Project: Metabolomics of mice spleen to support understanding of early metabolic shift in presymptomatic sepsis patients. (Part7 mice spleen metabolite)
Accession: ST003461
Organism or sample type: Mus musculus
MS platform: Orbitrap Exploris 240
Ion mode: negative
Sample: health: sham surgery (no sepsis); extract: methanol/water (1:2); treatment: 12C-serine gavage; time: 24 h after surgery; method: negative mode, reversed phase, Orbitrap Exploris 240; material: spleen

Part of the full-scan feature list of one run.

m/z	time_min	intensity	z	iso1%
420.226	4.96	6.2e4	-	-
207.919	4.96	6.1e4	-	-
229.902	4.96	4.9e4	-	-
179.981	4.96	3.8e4	-	-
178.880	4.96	3.5e4	-	-
723.932	4.98	7.5e4	-	-
371.982	4.99	2.1e5	-	-
337.012	4.99	1.2e5	-	-
325.989	4.99	1.0e5	-	-
373.979	4.99	8.1e4	-	-
363.950	4.99	7.9e4	-	-
338.015	4.99	7.4e4	-	-
300.041	4.99	3.7e4	-	-
258.146	4.99	3.6e4	-	-
524.284	4.99	3.6e4	-	-
336.018	5.00	1.7e5	-	-
361.953	5.00	1.4e5	-	-
289.104	5.00	1.0e5	-	-
92.920	5.00	6.8e4	-	-
327.986	5.00	6.6e4	-	-
386.113	5.00	4.5e4	-	-
244.130	5.01	7.2e4	-	-
334.081	5.01	6.2e4	-	-
261.109	5.01	5.3e4	-	-
324.168	5.02	8.4e4	-	-
439.195	5.02	7.3e4	-	-
247.962	5.02	6.6e4	-	-
227.905	5.02	5.9e4	-	-
207.976	5.02	5.3e4	-	-
461.979	5.04	4.6e4	-	-
325.108	5.05	2.0e5	-	-
335.061	5.05	1.5e5	-	-
427.915	5.05	1.3e5	-	-
429.912	5.05	1.2e5	-	-
305.047	5.05	1.1e5	-	-
512.929	5.05	8.8e4	-	-
366.998	5.05	8.5e4	-	-
414.945	5.05	7.6e4	-	-
113.989	5.05	7.3e4	-	-
383.042	5.05	6.8e4	-	-
395.932	5.05	6.1e4	-	-
210.950	5.05	5.3e4	-	-
466.923	5.05	5.2e4	-	-
434.986	5.05	4.7e4	-	-
431.063	5.05	4.7e4	-	-
431.910	5.05	4.3e4	-	-
397.031	5.05	4.2e4	-	-
389.943	5.05	4.0e4	-	-
469.954	5.05	3.8e4	-	-
399.971	5.05	3.5e4	-	-
480.991	5.05	3.4e4	-	-
479.984	5.06	4.4e4	-	-
272.162	5.09	7.3e4	-	-
943.978	5.09	4.8e4	2	117
259.816	5.09	3.6e4	-	-
267.099	5.10	1.8e5	-	-
625.161	5.10	1.8e5	-	-
227.905	5.10	6.0e4	-	-
357.251	5.10	3.8e4	-	-
396.077	5.11	1.4e5	-	-
406.949	5.11	9.7e4	-	-
486.221	5.11	7.7e4	-	-
408.946	5.11	5.6e4	-	-
427.007	5.12	9.0e4	-	-
416.978	5.12	7.0e4	-	-
332.031	5.12	5.8e4	-	-
301.049	5.12	5.2e4	-	-
322.003	5.12	4.9e4	-	-
382.009	5.12	4.6e4	-	-
311.974	5.12	3.5e4	-	-
325.989	5.13	1.7e5	-	-
327.986	5.13	1.0e5	-	-
338.015	5.13	8.3e4	-	-
103.040	5.13	6.2e4	-	-
554.222	5.13	4.7e4	-	-
446.980	5.13	3.7e4	-	-
237.088	5.14	1.3e5	-	-
385.257	5.14	5.3e4	-	-
294.110	5.16	1.3e5	-	-
376.067	5.16	1.1e5	-	-
122.894	5.16	3.7e4	-	-
285.853	5.16	3.6e4	-	-
123.902	5.17	1.4e5	-	-
303.913	5.17	8.6e4	-	-
213.873	5.17	8.2e4	-	-
411.920	5.18	1.5e5	-	-
413.917	5.18	1.4e5	-	-
212.104	5.18	7.2e4	-	-
453.960	5.18	4.9e4	-	-
185.884	5.18	4.8e4	-	-
379.937	5.18	4.3e4	-	-
463.989	5.18	3.5e4	-	-
373.948	5.18	3.3e4	-	-
365.071	5.19	1.4e5	-	-
256.955	5.19	1.3e5	-	-
319.066	5.19	7.4e4	-	-
398.950	5.19	6.5e4	-	-
367.048	5.19	6.3e4	-	-
415.914	5.19	4.6e4	-	-
383.977	5.19	3.6e4	-	-
394.005	5.19	3.5e4	-	-
464.996	5.19	3.4e4	-	-
329.219	5.22	9.3e4	-	-
283.856	5.22	5.5e4	-	-
553.238	5.22	5.3e4	-	-
165.844	5.22	4.9e4	-	-
122.894	5.22	4.2e4	-	-
289.934	5.22	4.0e4	-	-
223.840	5.22	3.8e4	-	-
150.876	5.22	3.2e4	-	-
322.003	5.24	2.1e5	-	-
311.974	5.24	1.9e5	-	-
313.971	5.24	1.2e5	-	-
308.125	5.24	9.4e4	-	-
402.113	5.24	7.2e4	-	-
287.034	5.24	6.1e4	-	-
285.909	5.24	5.3e4	-	-
380.082	5.26	2.1e5	-	-
667.281	5.26	1.9e5	-	-
412.020	5.26	1.6e5	-	-
392.951	5.26	1.3e5	-	-
257.914	5.26	1.0e5	-	-
302.066	5.26	1.0e5	-	-
334.077	5.26	9.2e4	-	-
329.085	5.26	7.3e4	-	-
426.931	5.26	6.3e4	-	-
428.928	5.26	5.5e4	-	-
511.945	5.26	4.8e4	-	-
480.008	5.26	4.2e4	-	-
366.014	5.26	3.6e4	-	-
281.114	5.27	1.8e5	-	-
228.960	5.27	4.0e4	-	-
362.042	5.27	3.2e4	-	-
242.852	5.28	4.6e4	-	-
346.162	5.28	4.5e4	-	-
267.848	5.28	4.5e4	-	-
189.858	5.29	1.1e5	-	-
257.819	5.29	9.5e4	-	-
265.851	5.29	7.0e4	-	-
141.868	5.29	5.5e4	-	-
375.968	5.29	5.2e4	-	-
331.178	5.29	4.9e4	-	-
344.183	5.30	6.1e4	-	-
315.065	5.31	1.2e5	-	-
341.013	5.31	1.0e5	-	-
305.036	5.31	7.3e4	-	-
314.057	5.31	5.4e4	-	-
317.065	5.31	4.9e4	-	-
375.982	5.31	4.7e4	-	-
377.979	5.31	3.7e4	-	-
450.967	5.31	3.5e4	-	-
558.773	5.31	3.2e4	-	-
460.995	5.33	6.9e4	-	-
283.128	5.33	5.3e4	-	-
363.011	5.33	3.6e4	-	-
373.173	5.34	8.5e4	-	-
213.088	5.34	6.0e4	-	-
332.147	5.34	3.6e4	-	-
389.168	5.35	1.8e5	-	-
478.971	5.35	1.7e5	-	-
309.109	5.35	1.5e5	-	-
488.999	5.35	1.5e5	-	-
444.001	5.35	1.4e5	-	-
414.272	5.35	1.3e5	-	-
470.938	5.35	1.3e5	-	-
295.094	5.35	1.1e5	-	-
484.937	5.35	7.7e4	-	-
589.932	5.35	7.0e4	-	-
504.919	5.35	6.9e4	-	-
433.973	5.35	6.3e4	-	-
506.916	5.35	6.2e4	-	-
460.045	5.35	5.5e4	-	-
412.064	5.35	5.0e4	-	-
277.083	5.35	5.0e4	-	-
437.053	5.36	9.7e4	-	-
780.401	5.36	7.4e4	-	-
392.055	5.36	5.7e4	-	-
289.104	5.36	5.0e4	-	-
578.270	5.36	4.8e4	-	-
275.906	5.36	3.2e4	-	-
521.248	5.37	1.2e5	1	36
312.095	5.38	1.1e5	-	-
248.887	5.38	1.1e5	-	-
400.983	5.38	7.2e4	-	-
390.954	5.38	7.1e4	-	-
380.082	5.38	6.9e4	-	-
411.012	5.38	5.9e4	-	-
301.131	5.38	5.4e4	-	-
321.872	5.39	3.2e4	-	-
231.871	5.40	1.2e5	-	-
252.916	5.40	6.1e4	-	-
346.162	5.40	5.1e4	-	-
203.886	5.40	4.3e4	-	-
242.887	5.40	3.9e4	-	-
161.850	5.42	1.5e5	-	-
167.928	5.42	1.4e5	-	-
219.863	5.42	1.4e5	-	-
163.847	5.42	1.4e5	-	-
209.834	5.42	1.3e5	-	-
238.875	5.42	1.1e5	-	-
